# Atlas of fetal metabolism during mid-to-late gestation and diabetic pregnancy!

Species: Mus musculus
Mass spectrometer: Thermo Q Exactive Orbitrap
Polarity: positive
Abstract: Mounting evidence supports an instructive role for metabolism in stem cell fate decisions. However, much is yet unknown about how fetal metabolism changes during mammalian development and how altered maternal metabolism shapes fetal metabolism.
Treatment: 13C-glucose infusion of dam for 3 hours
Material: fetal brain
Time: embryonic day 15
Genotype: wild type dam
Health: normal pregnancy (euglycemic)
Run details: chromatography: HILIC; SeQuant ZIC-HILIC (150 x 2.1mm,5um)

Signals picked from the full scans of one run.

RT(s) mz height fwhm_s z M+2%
155 124.0968 2.5e4 32 - -
155 244.1903 2.3e4 95 - -
158 146.9801 1.4e5 44 - -
158 154.0496 6.1e4 28 - -
158 383.2167 5.4e4 143 - -
158 176.0373 3.3e4 38 - -
161 148.0424 1.2e5 41 - -
161 123.0186 5.3e4 32 - -
161 168.0687 3.5e4 227 - -
161 434.3358 2.6e4 32 - -
161 233.1497 2.6e4 38 - -
161 201.1120 2.2e4 32 - -
161 256.1537 2.0e4 25 - -
164 309.3256 1.7e5 47 - -
164 250.0930 1.5e5 32 - -
164 144.0654 1.4e5 130 - -
164 234.1332 1.3e5 60 - -
164 380.0861 1.0e5 54 - -
164 159.1126 7.2e4 57 - -
164 262.0236 6.2e4 38 - -
164 266.1382 6.2e4 50 - -
164 212.0865 5.9e4 22 - -
164 123.0203 3.0e4 25 - -
164 148.0966 1.6e4 16 - -
168 147.0762 5.0e4 28 - -
168 217.1067 3.8e4 165 - -
168 282.2105 3.7e4 28 - -
168 216.0664 2.3e4 50 - -
168 279.1337 1.8e4 38 - -
171 139.0501 5.9e4 35 - -
171 115.0504 3.4e4 25 - -
171 162.1486 2.1e4 22 - -
174 148.1330 8.2e4 38 - -
174 142.0861 4.9e4 146 - -
174 433.3300 4.1e4 302 - -
174 310.3288 3.7e4 47 - -
174 259.1648 3.3e4 60 - -
174 280.2130 3.1e4 32 - -
174 510.2819 2.2e4 19 - -
174 277.1987 1.9e4 101 - -
174 519.3420 1.7e4 16 - -
177 282.3339 1.2e5 19 1 -
177 282.2300 1.2e5 32 - -
177 286.1027 1.2e5 38 - -
177 314.1460 6.4e4 223 - -
177 212.1790 6.1e4 22 - -
177 282.2432 4.1e4 28 - -
177 271.0741 3.8e4 35 - -
177 192.1897 3.8e4 16 - -
177 192.1318 3.5e4 22 - -
177 282.3093 3.5e4 22 - -
177 297.1439 2.9e4 63 - -
180 281.2946 1.5e5 44 - -
180 282.4083 1.1e5 22 - -
180 212.0152 9.1e4 35 - -
180 150.0548 5.5e4 25 - -
180 313.1749 5.4e4 155 - -
180 236.0725 4.1e4 174 - -
180 280.3158 2.9e4 28 - -
180 170.0810 2.3e4 48 - -
180 738.5728 2.0e4 25 - -
180 810.5292 1.9e4 25 - -
180 219.0797 1.9e4 41 - -
180 104.0425 1.8e4 25 - -
180 145.0970 1.6e4 35 - -
183 282.3303 1.7e5 38 1 -
183 282.2950 1.2e5 35 - -
183 169.0606 6.9e4 44 - -
183 219.1337 5.3e4 47 - -
183 219.0182 5.0e4 44 - -
183 189.1232 4.6e4 67 - -
183 154.0608 3.7e4 38 - -
183 164.0373 3.6e4 38 - -
183 168.1017 3.5e4 41 - -
183 377.1448 3.0e4 41 - -
183 462.1500 2.0e4 22 - -
183 232.1929 1.9e4 32 - -
183 229.0817 1.8e4 22 - -
183 724.5256 1.6e4 19 - -
186 283.1031 1.6e5 38 1 -
186 312.1295 1.0e5 38 - -
186 151.0612 9.5e4 41 - -
186 240.1015 5.8e4 38 - -
186 260.1600 2.8e4 44 - -
186 280.3851 2.2e4 25 - -
189 224.0912 5.8e4 44 - -
189 254.1018 4.8e4 44 - -
189 223.1075 3.3e4 35 - -
189 169.1220 2.5e4 117 - -
189 232.1420 1.9e4 28 - -
189 236.1125 1.6e4 48 - -
193 206.0809 1.5e5 38 - -
193 276.1801 1.4e5 82 - -
193 400.2434 1.0e5 164 1 -
193 168.1227 2.4e4 85 - -
193 169.1333 1.7e4 92 - -
193 316.1497 1.7e4 38 - -
196 212.1266 8.5e4 25 - -
196 150.1123 7.6e4 48 - -
196 257.1121 3.6e4 51 - -
